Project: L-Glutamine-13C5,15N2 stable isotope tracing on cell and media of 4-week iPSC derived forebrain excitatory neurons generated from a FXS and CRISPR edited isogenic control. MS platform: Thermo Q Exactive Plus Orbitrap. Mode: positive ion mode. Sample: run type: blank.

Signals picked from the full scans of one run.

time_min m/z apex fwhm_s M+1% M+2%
10.90 303.902 5.2e4 13 - -
10.90 309.183 4.9e4 25 - -
10.90 84.064 4.2e4 25 - -
10.90 85.085 4.1e4 12 - -
10.93 451.097 9.5e4 12 - -
10.93 180.894 7.9e4 15 - -
10.93 74.099 7.2e4 16 - -
10.93 240.957 6.9e4 12 - -
10.93 168.123 5.0e4 71 - -
10.93 270.148 4.8e4 10 - -
10.93 200.165 4.5e4 61 - -
10.95 273.144 2.2e5 17 - -
10.95 223.945 1.2e5 10 - -
10.95 222.911 5.6e4 7 - -
10.95 186.149 4.7e4 65 - -
10.95 292.158 4.6e4 10 - -
10.95 314.269 4.0e4 23 - -
10.95 134.060 4.0e4 15 - -
10.95 238.180 3.8e4 23 - -
10.97 520.254 1.4e5 10 - -
10.97 225.123 1.1e5 12 - -
10.97 263.085 7.1e4 25 - -
10.97 204.913 5.7e4 12 - -
10.97 285.080 5.1e4 23 - -
10.97 164.107 5.0e4 28 - -
10.97 117.139 4.2e4 45 - -
10.97 365.207 3.5e4 10 - -
11.00 353.129 2.7e5 23 - -
11.00 365.105 2.1e5 60 - -
11.00 347.121 2.0e5 15 - -
11.00 429.150 7.5e4 7 - -
11.00 393.109 5.6e4 17 - -
11.00 172.112 4.7e4 48 - -
11.00 166.123 4.4e4 33 - -
11.00 187.144 4.2e4 16 - -
11.02 369.104 5.6e4 13 - -
11.02 254.175 5.0e4 12 - -
11.02 91.095 4.6e4 73 - -
11.02 353.117 4.5e4 7 - -
11.02 182.118 4.0e4 28 - -
11.02 231.134 3.9e4 15 - -
11.02 374.049 3.2e4 15 - -
11.05 250.051 3.0e5 35 - -
11.05 185.184 6.3e4 129 - -
11.05 161.129 5.3e4 15 - -
11.05 249.144 5.3e4 13 - -
11.05 328.296 4.3e4 15 - -
11.07 232.118 8.8e4 115 - -
11.07 240.180 5.9e4 102 - -
11.07 286.238 5.2e4 87 - -
11.07 300.645 4.6e4 17 - -
11.07 366.108 3.9e4 12 - -
11.07 105.070 3.8e4 23 - -
11.10 259.140 5.6e4 19 - -
11.10 435.195 4.9e4 23 - -
11.10 105.103 4.0e4 10 - -
11.12 178.059 1.2e5 41 - -
11.12 271.143 6.5e4 25 - -
11.12 179.093 4.6e4 16 - -
11.12 600.283 4.2e4 25 - -
11.12 226.180 4.1e4 10 - -
11.12 381.079 3.3e4 15 - -
11.14 221.023 5.0e4 9 - -
11.14 284.961 4.5e4 35 - -
11.17 260.072 8.6e4 42 - -
11.17 180.138 4.0e4 17 - -
11.17 241.180 4.0e4 33 - -
11.17 160.901 3.9e4 13 - -
11.17 274.057 3.0e4 10 - -
11.19 100.076 4.2e5 369 - -
11.19 74.099 5.8e4 9 - -
11.19 208.170 4.7e4 10 - -
11.19 398.265 4.6e4 9 - -
11.19 174.149 4.4e4 20 - -
11.19 140.021 3.8e4 16 - -
11.19 142.142 3.6e4 29 - -
11.24 164.930 1.2e5 76 - -
11.24 220.925 6.7e4 80 - -
11.24 133.076 5.1e4 70 - -
11.24 212.128 3.6e4 7 - -
11.24 127.059 3.1e4 12 - -
11.26 110.072 6.8e5 26 - -
11.26 166.064 2.2e5 155 - -
11.26 158.093 5.2e4 33 - -
11.29 114.105 4.0e4 25 - -
11.29 183.975 3.4e4 29 - -
11.29 254.175 3.2e4 12 - -
11.31 142.948 1.4e5 76 - -
11.31 197.008 9.0e4 77 - -
11.31 78.956 5.0e4 78 - -
11.31 313.176 4.5e4 48 - -
11.31 186.912 4.4e4 46 - -
11.31 200.237 3.7e4 35 - -
11.31 280.983 3.6e4 19 - -
11.31 193.122 3.5e4 13 - -
11.31 126.103 3.3e4 12 - -
11.31 96.958 3.1e4 9 - -
11.34 105.111 4.5e4 10 - -
11.34 185.129 4.3e4 51 - -
11.34 275.091 4.1e4 15 - -
11.34 195.088 3.1e4 15 - -
11.36 175.144 4.9e4 32 - -
11.36 107.071 4.3e4 16 - -
11.36 159.100 3.3e4 16 - -
11.39 161.999 5.3e4 64 - -
11.41 223.955 6.8e4 71 - -
11.41 261.144 4.3e4 46 - -
11.41 75.064 4.1e4 25 - -
11.41 182.118 3.8e4 13 - -
11.41 212.033 3.8e4 19 - -
11.41 226.180 3.5e4 16 - -
11.43 188.092 5.2e4 75 - -
11.43 209.165 3.9e4 32 - -
11.43 242.999 3.2e4 10 - -
11.46 112.040 4.6e4 55 - -
11.46 113.060 4.4e4 17 - -
11.46 188.942 4.1e4 54 - -
11.46 258.243 3.8e4 13 - -
11.46 88.079 3.7e4 16 - -
11.48 286.958 4.1e4 31 - -
11.48 389.345 3.9e4 32 - -
11.51 194.154 4.3e4 12 - -
11.51 123.007 4.1e4 44 - -
11.53 83.061 7.4e5 68 - -
11.53 219.989 6.3e4 76 - -
11.53 250.892 5.0e4 10 - -
11.53 182.093 4.8e4 49 - -
11.53 326.280 4.5e4 42 - -
11.53 195.138 3.8e4 15 - -
11.53 147.085 3.8e4 10 - -
11.53 211.108 3.5e4 16 - -
11.56 123.067 4.3e4 77 - -
11.56 238.180 3.7e4 31 - -
11.56 184.920 3.5e4 15 - -
11.58 110.072 5.7e5 39 - -
11.58 133.097 2.6e5 32 - -
11.58 203.007 9.7e4 83 - -
11.58 323.181 9.1e4 22 - -
11.58 82.014 7.8e4 149 - -
11.58 129.055 5.9e4 117 - -
11.58 159.157 3.9e4 12 - -
11.60 275.160 6.9e4 35 - -
11.60 228.123 4.7e4 32 - -
11.60 232.170 3.7e4 10 - -
11.60 135.117 3.4e4 15 - -
11.63 192.142 9.4e4 32 - -
11.63 203.956 6.4e4 78 - -
11.63 212.164 4.6e4 32 - -
11.63 105.034 3.6e4 29 - -
11.65 293.170 2.8e5 31 - -
11.65 125.038 2.8e5 103 - -
11.65 163.033 9.0e4 83 - -
11.65 173.092 4.8e4 12 - -
11.68 74.061 8.2e5 10 - -
11.68 186.944 2.7e5 80 - -
11.68 165.068 1.6e5 97 - -
11.68 201.973 5.4e4 70 - -
11.68 162.929 5.1e4 67 - -
11.68 129.074 4.4e4 10 - -
11.68 93.045 3.1e4 25 - -
11.70 191.139 9.1e5 31 - -
11.70 174.113 1.2e5 65 - -
11.70 195.974 7.4e4 71 - -
11.70 207.134 4.2e4 13 - -
11.70 398.265 3.9e4 15 - -
11.70 235.180 3.6e4 22 - -
11.72 219.134 5.5e4 26 - -
11.72 122.970 4.0e4 20 - -
11.72 123.081 3.6e4 17 - -
11.72 107.071 3.4e4 36 - -
11.75 173.129 3.1e5 32 - -
11.75 274.910 5.0e4 49 - -
11.75 279.101 4.3e4 49 - -
11.75 158.093 3.8e4 10 - -
11.77 168.946 8.5e4 75 - -
11.77 250.892 5.4e4 26 - -
11.77 266.080 5.2e4 51 - -
11.77 294.155 4.4e4 41 - -
11.77 191.093 4.1e4 20 - -
11.77 200.165 4.0e4 25 - -
11.77 195.088 3.9e4 17 - -
11.80 234.918 9.7e4 67 - -
11.80 136.112 4.6e4 10 - -
11.80 71.069 3.9e4 12 - -
11.82 157.170 8.1e4 45 - -
11.82 354.195 7.4e4 28 - -
11.82 165.071 6.5e4 99 - -
11.82 170.097 5.9e4 58 - -
11.82 96.056 4.1e4 13 - -
11.82 140.021 4.1e4 17 - -
11.85 202.922 1.1e5 74 - -
11.85 84.056 5.8e4 132 - -
11.85 124.004 5.1e4 52 - -
11.85 128.090 4.8e4 31 - -
11.85 113.060 4.2e4 30 - -
11.85 126.111 4.2e4 10 - -
11.85 88.079 4.1e4 9 - -
11.85 96.958 3.9e4 20 - -
11.85 340.268 3.6e4 16 - -
11.87 163.087 5.7e4 83 - -
11.87 275.091 4.2e4 9 - -
11.87 179.093 4.0e4 19 - -
11.87 164.107 3.9e4 17 - -
11.87 160.901 3.7e4 20 - -
11.87 135.092 3.4e4 12 - -
11.89 353.192 4.8e5 29 - -
11.89 122.007 2.2e5 86 - -
11.89 237.164 5.4e4 109 - -
11.89 155.107 5.1e4 41 - -
11.89 168.113 4.6e4 68 - -
11.89 211.108 4.1e4 13 - -
11.89 133.086 3.8e4 13 - -
11.92 176.122 1.3e5 71 - -
11.92 284.961 6.5e4 25 - -
11.92 184.133 6.3e4 145 - -
11.92 286.958 4.1e4 13 - -
11.92 212.106 4.1e4 20 - -
11.92 130.106 3.8e4 10 - -
11.92 175.108 3.7e4 19 - -
11.94 226.936 9.3e4 71 - -
11.94 181.031 9.0e4 74 - -
11.94 136.950 8.2e4 64 - -
11.94 166.123 5.2e4 52 - -
11.94 173.165 4.9e4 62 - -
11.94 272.186 4.2e4 10 - -
11.94 268.893 4.0e4 15 - -
11.94 274.057 3.6e4 26 - -
11.94 163.108 3.2e4 10 - -
11.97 120.973 2.1e5 81 - -
11.97 130.123 6.2e4 113 - -
11.97 168.069 5.6e4 16 - -
11.97 221.023 5.5e4 52 - -
11.97 157.989 4.8e4 100 - -
11.99 284.080 8.5e4 13 - -
11.99 309.227 5.8e4 35 - -
11.99 150.027 4.8e4 57 - -
11.99 208.170 4.4e4 46 - -
11.99 192.102 4.3e4 13 - -
11.99 117.139 3.5e4 19 - -
12.02 137.984 1.3e5 93 - -
12.02 75.094 5.3e4 118 - -
12.02 117.091 4.5e4 10 - -
12.02 388.181 4.1e4 10 - -
12.04 90.092 9.3e5 19 - -
12.04 86.097 8.2e5 6 - -
12.04 202.918 5.5e4 73 - -
12.04 128.144 5.3e4 28 - -
12.04 105.103 4.5e4 19 - -
12.04 182.118 4.5e4 22 - -
12.04 105.070 4.4e4 33 - -
12.04 145.934 4.3e4 78 - -
12.04 228.171 4.1e4 13 - -
12.06 144.927 3.1e5 86 - -
12.06 151.035 5.9e4 96 - -
12.09 291.640 4.5e4 13 - -
12.09 311.269 3.5e4 13 - -
12.11 164.092 6.0e4 78 - -
12.11 191.179 4.9e4 83 - -
12.11 374.903 4.9e4 61 - -
12.11 182.024 4.5e4 30 - -
12.14 96.081 7.5e5 17 - -
12.14 122.097 6.6e4 151 - -
12.14 168.123 4.9e4 14 - -
12.14 200.237 4.3e4 19 - -
12.16 371.106 5.6e4 10 - -
12.16 176.092 5.3e4 38 - -
12.16 223.169 5.1e4 7 - -
12.16 133.101 4.2e4 39 - -
12.16 173.092 4.0e4 23 - -
12.16 123.081 3.7e4 13 - -
12.18 106.053 7.7e4 10 - -
12.18 212.164 5.6e4 13 - -
12.18 300.645 5.3e4 54 - -
12.18 132.115 3.7e4 10 - -
12.18 197.101 3.2e4 13 - -
12.21 273.130 2.0e5 17 - -
12.21 313.122 1.1e5 19 - -
12.21 379.106 9.8e4 13 - -
12.21 235.090 9.3e4 16 - -
12.21 335.104 8.5e4 10 - -
12.21 185.165 5.7e4 83 - -
12.21 329.099 5.5e4 10 - -
12.21 85.029 5.5e4 17 - -
12.21 110.097 5.3e4 61 - -
12.21 150.074 5.3e4 54 - -
12.21 186.149 4.5e4 19 - -
12.23 128.954 9.4e5 10 - -
12.23 234.153 6.4e5 29 - -
12.23 216.123 4.4e5 42 - -
12.23 472.268 4.4e5 29 23 -
12.23 329.137 9.0e4 27 - -
12.23 213.108 7.5e4 12 - -
12.23 182.081 5.5e4 14 - -
12.23 326.280 4.7e4 22 - -
12.23 221.017 3.9e4 9 - -
12.26 86.097 8.9e5 32 - -
12.26 253.164 8.1e5 27 13 -
12.26 295.124 4.6e5 16 17 -
12.26 70.066 3.5e5 6 - -
12.26 355.134 2.1e5 26 - -
12.26 277.157 1.3e5 13 - -
12.26 153.100 1.3e5 25 - -
12.26 199.116 1.2e5 27 - -
12.26 277.175 6.2e4 22 - -
12.26 160.116 5.9e4 125 - -
12.26 117.091 5.6e4 7 - -
12.26 285.200 5.5e4 13 - -
12.26 313.176 5.2e4 9 - -
12.26 401.088 5.0e4 10 - -
12.26 198.128 5.0e4 9 - -
12.26 294.155 4.2e4 16 - -
12.26 153.077 4.2e4 20 - -
12.28 295.150 2.6e5 20 - -
12.28 216.142 1.4e5 25 - -
12.28 155.107 6.4e4 48 - -
12.28 127.058 5.0e4 14 - -
12.28 172.112 4.7e4 54 - -
12.28 107.086 4.7e4 14 - -
12.28 150.058 4.1e4 10 - -
12.28 197.017 3.9e4 16 - -
12.30 251.288 8.2e4 29 - -
12.30 87.056 6.7e4 122 - -
12.30 170.097 5.8e4 10 - -
12.30 170.081 4.4e4 28 - -
12.30 178.098 4.3e4 10 - -
12.30 340.268 4.0e4 12 - -
12.30 231.133 3.6e4 9 - -
12.33 251.198 8.6e4 20 - -
12.33 150.091 7.7e4 32 - -
12.33 240.143 5.7e4 32 - -
12.33 441.216 4.7e4 9 - -
12.35 96.081 7.7e5 19 - -
12.35 274.145 2.8e5 20 - -
12.35 172.170 7.5e4 87 - -
12.35 251.030 6.9e4 13 - -
12.35 286.237 6.1e4 39 - -
12.35 400.244 5.4e4 64 - -
12.35 223.169 5.3e4 9 - -
12.35 126.111 3.9e4 14 - -
12.38 239.106 1.8e5 12 - -
12.38 179.118 1.3e5 27 - -
12.38 168.069 1.2e5 9 - -
12.38 251.118 1.1e5 26 - -
12.38 138.055 8.4e4 64 - -
12.38 251.125 8.3e4 10 - -
12.38 235.154 7.2e4 19 - -
12.38 209.190 5.5e4 12 - -
12.38 168.123 5.3e4 6 - -
12.38 150.103 4.6e4 14 - -
12.40 289.116 2.5e5 22 - -
12.40 251.201 1.1e5 16 - -
12.40 441.229 7.5e4 14 - -
12.40 200.128 6.5e4 157 - -
12.40 286.958 6.2e4 10 - -
12.40 89.060 5.9e4 136 - -
12.40 453.343 5.8e4 88 - -
12.40 88.096 5.7e4 125 - -
12.40 240.181 5.3e4 13 - -
12.40 250.102 5.2e4 10 - -
12.40 254.174 4.9e4 26 - -
12.43 251.149 4.7e5 27 - -
12.43 251.135 3.4e5 32 - -
12.43 198.124 9.4e4 53 - -
12.43 251.182 8.8e4 23 - -
12.43 94.046 7.6e4 136 - -
12.43 121.076 6.6e4 126 - -
12.43 143.118 6.5e4 119 - -
12.43 272.186 6.2e4 26 - -
12.43 211.072 5.2e4 10 - -
12.45 128.071 7.3e5 62 - -
12.45 130.080 1.3e5 12 - -
12.45 71.069 4.5e4 14 - -
12.47 147.105 2.7e5 17 - -
12.47 226.086 1.3e5 33 - -
12.47 267.113 1.2e5 33 - -
12.47 499.252 9.6e4 20 - -
12.47 178.059 6.4e4 23 - -
12.47 153.091 6.1e4 10 - -
12.47 286.310 5.5e4 158 - -
12.47 297.242 5.1e4 29 - -
12.50 359.164 7.6e5 20 13 -
12.50 375.138 9.2e4 27 - -
12.50 212.085 8.3e4 33 - -
12.50 311.035 7.4e4 26 - -
12.50 545.249 6.9e4 9 - -
12.50 214.144 6.6e4 177 - -
12.50 117.066 6.5e4 39 - -
12.50 280.162 6.4e4 68 - -
12.52 315.188 7.4e5 19 20 21
12.52 153.133 4.1e5 16 - -
12.52 505.257 3.2e5 17 27 -
12.52 365.105 2.2e5 29 - -
12.52 101.108 2.0e5 19 - -
12.52 185.069 1.9e5 19 - -
12.52 461.293 1.5e5 14 - -
12.52 413.165 1.4e5 20 - -
12.52 94.066 1.3e5 52 - -
12.52 147.100 1.3e5 12 - -
12.52 521.233 1.2e5 17 - -
12.52 353.146 1.2e5 25 - -
